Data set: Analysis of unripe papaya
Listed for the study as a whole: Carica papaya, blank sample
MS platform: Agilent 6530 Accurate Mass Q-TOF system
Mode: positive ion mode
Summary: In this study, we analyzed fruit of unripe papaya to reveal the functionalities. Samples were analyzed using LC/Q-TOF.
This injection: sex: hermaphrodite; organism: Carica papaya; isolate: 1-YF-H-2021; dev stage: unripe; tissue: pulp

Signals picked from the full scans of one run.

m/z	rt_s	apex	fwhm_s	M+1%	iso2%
182.969	915	1.3e3	3	-	-
418.246	916	1.5e3	4	-	-
158.963	919	4.1e3	8	-	-
312.166	920	1.3e3	3	-	-
418.240	922	1.3e3	9	-	-
504.242	923	3.7e3	8	36	-
158.002	925	1.6e3	15	-	-
140.953	925	1.3e3	16	-	-
149.042	927	1.6e3	4	-	-
182.973	927	1.4e3	3	-	-
128.024	928	1.3e3	9	-	-
223.987	929	1.5e3	17	-	-
168.050	929	3.2e3	25	-	-
158.964	930	3.8e3	11	-	-
182.973	931	1.5e3	2	-	-
149.044	931	1.6e3	18	-	-
272.185	932	3.0e3	5	-	-
344.225	932	1.6e3	6	-	-
158.001	933	1.8e3	4	-	-
182.971	935	1.5e3	11	-	-
158.005	935	1.4e3	2	-	-
152.064	937	1.5e3	2	-	-
152.069	938	1.6e3	2	-	-
504.243	938	2.3e3	4	-	-
158.001	938	1.9e3	13	-	-
149.044	939	1.4e3	5	-	-
152.065	939	1.4e3	1	-	-
122.964	940	2.0e3	87	-	-
344.226	942	3.1e3	5	-	-
158.964	943	3.9e3	20	-	-
114.091	943	2.1e3	9	-	-
140.953	944	1.4e3	21	-	-
344.229	945	3.5e3	3	-	-
158.004	949	1.5e3	1	-	-
182.969	949	1.7e3	5	-	-
223.987	950	1.7e3	14	-	-
239.183	951	2.3e3	3	-	-
259.197	953	2.0e3	4	-	-
239.181	954	2.4e3	3	-	-
504.242	954	3.7e3	7	-	-
220.168	954	2.0e3	4	-	-
143.002	955	2.2e3	15	-	-
288.143	957	2.5e3	4	-	-
223.989	958	1.6e3	4	-	-
223.986	959	1.5e3	3	-	-
158.005	960	1.4e3	3	-	-
316.210	960	1.4e3	5	-	-
140.955	960	1.5e3	12	-	-
274.200	962	2.7e3	23	-	-
223.990	963	1.4e3	5	-	-
579.147	963	2.9e3	4	36	-
112.006	966	1.9e3	35	-	-
182.976	967	1.3e3	3	-	-
441.139	968	2.2e3	6	36	-
158.001	968	1.7e3	14	-	-
504.241	968	1.4e3	5	-	-
420.185	970	2.1e3	5	-	-
168.050	970	2.8e3	39	-	-
223.987	971	1.5e3	12	-	-
389.256	971	1.5e3	4	-	-
114.091	971	1.3e3	4	-	-
158.964	973	3.6e3	33	-	-
258.199	974	1.5e3	6	-	-
274.203	974	2.1e3	2	-	-
143.002	975	2.3e3	3	-	-
223.989	975	1.6e3	10	-	-
117.091	976	1.3e3	20	-	-
158.002	976	1.4e3	4	-	-
188.093	978	1.6e3	12	-	-
149.956	978	1.3e3	3	-	-
158.001	980	1.5e3	4	-	-
182.967	980	1.3e3	3	-	-
238.069	982	3.5e3	6	-	-
193.143	982	3.4e3	38	-	-
268.190	982	1.3e3	5	-	-
238.073	982	3.6e3	5	-	-
140.955	983	1.3e3	12	-	-
158.004	984	1.4e3	2	-	-
168.050	985	2.9e3	15	-	-
117.091	987	1.7e3	11	-	-
223.989	987	1.6e3	16	-	-
143.002	989	2.3e3	28	-	-
158.002	990	1.6e3	10	-	-
310.184	992	1.5e3	5	-	-
151.949	992	1.4e3	24	-	-
131.106	992	1.4e3	4	-	-
59.050	992	1.6e3	37	-	-
274.199	992	1.4e3	9	-	-
168.050	993	2.6e3	15	-	-
136.075	994	2.6e3	5	-	-
194.081	996	1.5e3	5	-	-
223.989	996	1.7e3	25	-	-
194.084	996	1.4e3	3	-	-
158.004	996	1.4e3	3	-	-
158.001	996	1.9e3	4	-	-
257.195	997	2.9e3	9	-	-
400.216	999	1.4e3	4	-	-
445.184	1000	1.5e3	4	-	-
140.956	1001	1.4e3	5	-	-
112.007	1003	2.1e3	44	-	-
158.966	1003	3.2e3	3	-	-
382.173	1003	1.8e3	5	-	-
257.193	1004	2.0e3	11	-	-
193.143	1005	1.8e3	11	-	-
139.039	1006	1.3e3	4	-	-
255.207	1007	1.7e3	2	-	-
230.102	1008	1.4e3	4	-	-
315.140	1009	2.5e3	4	23	-
131.106	1009	2.4e3	4	-	-
310.185	1010	2.7e3	5	-	-
331.115	1010	1.5e3	4	-	-
158.965	1012	3.1e3	30	-	-
182.971	1014	1.6e3	8	-	-
112.008	1016	1.5e3	6	-	-
419.257	1017	2.7e3	2	-	-
419.254	1018	2.7e3	5	24	-
143.001	1019	2.3e3	23	-	-
122.964	1020	1.8e3	29	-	-
256.189	1021	3.7e3	3	22	-
223.986	1021	1.7e3	3	-	-
266.174	1022	1.5e3	3	37	-
168.050	1023	2.7e3	17	-	-
256.190	1025	3.0e3	3	-	-
223.989	1025	1.7e3	2	-	-
158.001	1027	1.6e3	24	-	-
313.140	1027	2.3e3	4	27	-
252.086	1028	2.5e3	4	-	-
149.953	1028	2.1e3	45	-	-
259.208	1029	1.4e3	4	-	-
140.954	1030	1.4e3	21	-	-
168.051	1030	2.3e3	6	-	-
158.001	1031	1.4e3	2	-	-
256.192	1031	2.2e3	3	-	-
520.330	1034	3.3e3	3	-	-
168.049	1034	2.6e3	4	-	-
112.007	1035	1.8e3	33	-	-
140.957	1035	1.3e3	6	-	-
182.974	1035	1.3e3	3	-	-
256.193	1037	1.3e3	6	-	-
143.001	1038	2.1e3	13	-	-
158.964	1043	2.8e3	26	-	-
247.688	1044	2.2e3	3	-	-
355.259	1044	2.9e3	6	-	-
168.050	1045	2.6e3	16	-	-
256.188	1045	1.3e3	2	-	-
247.686	1046	2.0e3	2	-	-
149.952	1047	1.9e3	16	-	-
182.970	1047	1.3e3	6	-	-
223.989	1048	1.6e3	4	-	-
149.044	1049	3.6e3	56	-	-
564.358	1049	2.2e3	5	32	-
223.987	1050	1.7e3	3	-	-
182.970	1051	1.4e3	1	-	-
168.054	1053	2.5e3	2	-	-
149.048	1053	3.5e3	2	-	-
122.964	1055	1.9e3	53	-	-
182.969	1056	1.5e3	4	-	-
238.179	1059	2.1e3	3	-	-
223.986	1059	1.6e3	2	-	-
111.010	1059	2.0e3	85	-	-
238.183	1061	1.6e3	2	-	-
506.295	1062	1.3e3	3	-	-
223.990	1062	1.5e3	4	-	-
182.972	1063	1.4e3	4	-	-
608.384	1064	1.3e3	4	37	-
252.159	1065	1.5e3	3	-	-
325.221	1065	2.9e3	6	-	-
325.222	1065	2.8e3	8	-	-
223.986	1070	1.4e3	1	-	-
143.001	1074	2.1e3	30	-	-
325.222	1074	2.6e3	6	-	-
125.986	1074	4.0e3	104	-	-
168.050	1075	2.7e3	22	-	-
223.989	1075	2.3e3	9	-	-
158.002	1077	1.6e3	50	-	-
168.051	1078	2.4e3	7	-	-
111.009	1078	1.5e3	2	-	-
379.092	1082	3.8e3	4	28	-
395.070	1082	2.8e3	3	16	-
172.131	1084	1.6e3	12	-	-
122.962	1087	1.7e3	2	-	-
149.952	1087	2.1e3	37	-	-
158.965	1089	2.8e3	41	-	-
223.988	1091	1.5e3	11	-	-
396.183	1093	1.8e3	4	-	-
396.190	1094	1.6e3	2	-	-
143.001	1095	2.2e3	52	-	-
198.940	1095	1.4e3	4	-	-
158.002	1098	1.5e3	15	-	-
379.250	1098	1.3e3	5	50	-
223.990	1098	1.9e3	17	26	-
151.950	1098	1.3e3	16	-	-
168.050	1099	3.1e3	46	-	-
182.970	1099	1.4e3	4	-	-
149.952	1101	1.7e3	20	-	-
152.036	1101	1.3e3	10	-	-
150.091	1103	2.5e3	4	-	-
158.003	1104	1.4e3	28	-	-
396.186	1105	4.0e3	5	20	-
112.007	1105	1.8e3	58	-	-
